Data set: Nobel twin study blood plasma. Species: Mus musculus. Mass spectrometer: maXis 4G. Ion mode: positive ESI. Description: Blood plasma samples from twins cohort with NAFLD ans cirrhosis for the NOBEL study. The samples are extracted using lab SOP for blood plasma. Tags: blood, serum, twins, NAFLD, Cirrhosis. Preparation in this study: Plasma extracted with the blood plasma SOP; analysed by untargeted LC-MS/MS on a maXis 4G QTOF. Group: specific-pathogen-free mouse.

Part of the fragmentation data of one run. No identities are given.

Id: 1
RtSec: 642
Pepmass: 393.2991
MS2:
393.2977   1000
391.1390   71
384.2514   114
368.2829   120
359.7919   98
359.2847   233
349.1391   95
334.2069   80
305.0607   126
255.1068   92
250.2641   150
242.1407   114
238.1091   98
223.1108   49
221.0838   58
193.0727   107
184.0750   117
177.0892   101
175.0294   80
172.9908   89
154.9429   104
124.0851   98
99.0855   98

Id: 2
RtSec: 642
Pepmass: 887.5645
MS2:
885.5557   260
884.4660   112
883.6377   109
883.6010   112
772.5234   118
751.5847   118
629.5522   181
628.5321   674
628.3723   118
627.5390   1000
627.4368   148
625.5256   217
623.4850   135
601.5107   115
519.2720   109
510.6957   145
502.3339   467
417.1294   115
386.8016   118
341.3077   273
341.1788   109
314.1290   151
309.0294   122
268.0028   105
251.1260   171
245.2309   217
239.0815   109
222.1216   105
209.0709   105
191.0671   115
184.0734   608
173.9964   122
163.1472   112
138.0554   161
133.1000   303
123.1188   122

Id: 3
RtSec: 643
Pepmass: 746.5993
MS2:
746.6088   326
744.5496   37
744.0045   47
718.9974   34
704.5526   34
695.4398   33
603.5442   71
560.5464   37
524.2678   40
507.3593   35
504.3526   33
475.1122   35
445.2735   47
418.2419   33
417.7737   48
385.1663   51
370.2144   35
369.1927   39
335.1680   33
329.1134   34
315.1447   32
258.2569   50
224.1000   35
211.0279   35
204.0900   92
184.0758   1000
163.0172   32
147.0834   37
143.1091   61
125.0010   103
119.0799   53
109.1051   34
105.0721   44
95.0508   37
86.0988   45
81.0694   38

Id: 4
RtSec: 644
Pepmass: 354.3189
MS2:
354.3177   413
349.3211   84
333.2969   48
332.3071   330
331.3026   1000
314.2948   127
313.2964   272
304.2887   37
265.2763   60
264.2700   50
239.1587   44
197.0302   42
184.0751   136
147.0868   113
143.0899   43
135.0830   39
131.0906   37
129.0732   54
127.0961   75
123.0431   45
121.1069   37
121.0713   34
119.0918   37
117.0765   100
113.0805   149
109.0474   35
107.0569   32
101.0431   62
96.0190   37
95.0211   31
93.0748   34
89.0492   37
83.0853   61
78.0111   35
77.0060   54
75.0260   125

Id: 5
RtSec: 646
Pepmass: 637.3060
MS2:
637.3022   780
635.4370   155
620.5941   122
607.3494   155
582.2410   184
581.2424   1000
579.3181   110
547.2159   114
525.1827   347
505.5908   110
488.9721   127
469.1182   131
450.8351   155
443.4084   114
413.7925   180
393.2036   135
393.0651   180
390.2769   163
379.1676   171
367.2218   114
337.0177   245
335.1531   171
334.1047   127
319.1951   208
311.2971   114
307.0153   135
259.0397   163
221.1152   110
197.0155   118
184.0715   229
163.1111   118
163.0729   106
153.0929   135
143.1119   147
119.0864   114
80.9502   167

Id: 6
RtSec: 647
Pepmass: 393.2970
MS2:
393.2991   1000
391.1688   58
371.7639   106
371.2593   109
368.2934   106
365.1966   109
359.2896   175
355.2141   56
353.2756   93
349.1921   111
349.1631   74
337.0983   56
333.2215   61
331.1887   88
329.2233   96
323.6590   90
320.1790   98
319.1564   77
313.2192   64
299.0370   85
295.1862   88
291.1157   88
289.1381   64
281.0684   69
275.1270   53
263.2464   64
258.0085   90
212.1493   117
205.0831   125
201.8523   37
191.0022   90
184.0755   98
167.0598   77
158.9753   45
150.9576   72
79.0563   58

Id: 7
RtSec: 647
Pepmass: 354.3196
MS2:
354.3210   325
350.3305   34
349.3143   147
332.3085   89
331.6804   37
331.3045   1000
317.2194   36
314.2963   80
313.2909   171
311.2804   66
304.2778   38
293.1474   45
264.2682   102
207.2034   43
184.0772   60
148.0891   33
147.0807   139
145.1038   51
140.0733   47
132.0911   43
131.0930   88
127.0938   44
125.0954   51
121.0663   34
117.0729   133
114.0866   68
113.0775   112
105.0373   38
99.0664   57
98.9444   37
95.0189   48
85.0475   63
78.0061   42
77.0070   88
76.0263   39
75.0277   264

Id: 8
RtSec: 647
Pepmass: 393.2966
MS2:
391.1405   647
384.7607   529
380.2808   608
377.1898   470
372.7656   706
371.7868   470
367.1933   882
365.2009   568
363.1660   647
361.2208   490
354.1777   706
353.2889   568
349.1974   470
339.1682   431
334.2107   647
333.1663   431
331.1854   647
307.2114   882
277.1510   588
277.0672   627
228.0036   706
227.1348   941
225.0448   490
221.0163   667
207.0647   627
203.0210   647
188.1190   804
184.0609   667
178.0972   549
173.0237   725
164.9969   627
164.9255   588
140.0726   1000
131.0813   588
123.0420   510
107.0506   608

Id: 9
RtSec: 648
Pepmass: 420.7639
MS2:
417.2973   333
402.2122   342
393.2451   342
390.1660   421
375.2174   368
372.7038   342
361.1934   877
338.2047   324
338.1684   324
337.1700   1000
336.1835   640
335.1675   605
269.0898   324
264.0955   324
259.1129   465
253.0514   438
229.0768   316
216.0457   324
211.0973   412
195.1763   465
195.0747   456
184.0744   623
181.0296   491
179.9951   447
178.0114   324
167.0120   368
165.0909   333
163.1516   360
163.0152   360
155.0048   360
129.9841   316
125.0031   456
95.0856   535
86.0974   605
85.1029   324
81.0719   579

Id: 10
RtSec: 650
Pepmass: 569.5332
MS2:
569.5322   1000
567.2904   55
566.3542   53
552.5201   34
539.5037   25
527.1837   40
504.3545   30
491.2859   25
476.3053   25
463.2309   26
430.7998   27
421.7835   31
411.2585   28
359.1696   26
354.1816   30
342.2655   27
339.1412   29
323.1568   25
313.2867   47
291.2328   27
279.1230   30
275.1703   44
271.0829   42
256.1067   26
213.0817   29
181.0843   28
169.0495   27
142.0321   25
123.0431   36
118.0734   26
117.0746   29
117.0382   60
99.0637   55
97.1067   27
97.0703   32
89.0587   33

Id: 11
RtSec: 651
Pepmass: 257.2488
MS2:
257.2450   1000
237.2239   80
234.8570   89
225.1511   74
215.8917   89
193.1602   80
187.1677   140
184.0347   120
179.1830   94
174.0823   91
171.1355   71
143.1106   83
141.9836   83
139.9943   114
138.1011   86
137.0962   34
131.1089   109
121.1040   111
116.9730   74
111.0794   80
107.0855   109
103.0759   317
97.1004   154
97.0650   114
95.0868   194
94.0712   106
93.0637   89
91.0675   117
89.0593   106
85.1044   160
83.0875   71

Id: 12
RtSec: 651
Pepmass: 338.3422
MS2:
338.3416   1000
333.2243   34
321.3165   383
303.3055   108
294.0636   35
291.1602   52
279.2045   45
279.1579   43
277.1389   38
276.9745   55
249.1443   42
240.2146   45
233.2260   47
232.1412   37
194.0066   40
181.1597   44
179.1772   34
170.1542   35
149.1361   125
143.0360   33
142.1268   35
136.1175   49
135.1173   125
125.1011   92
125.0261   62
114.0919   66
112.1259   71
111.1186   83
109.1011   82
100.0774   43
97.1026   155
97.0668   67
95.0869   76
90.0544   43
83.0871   142
81.0706   125
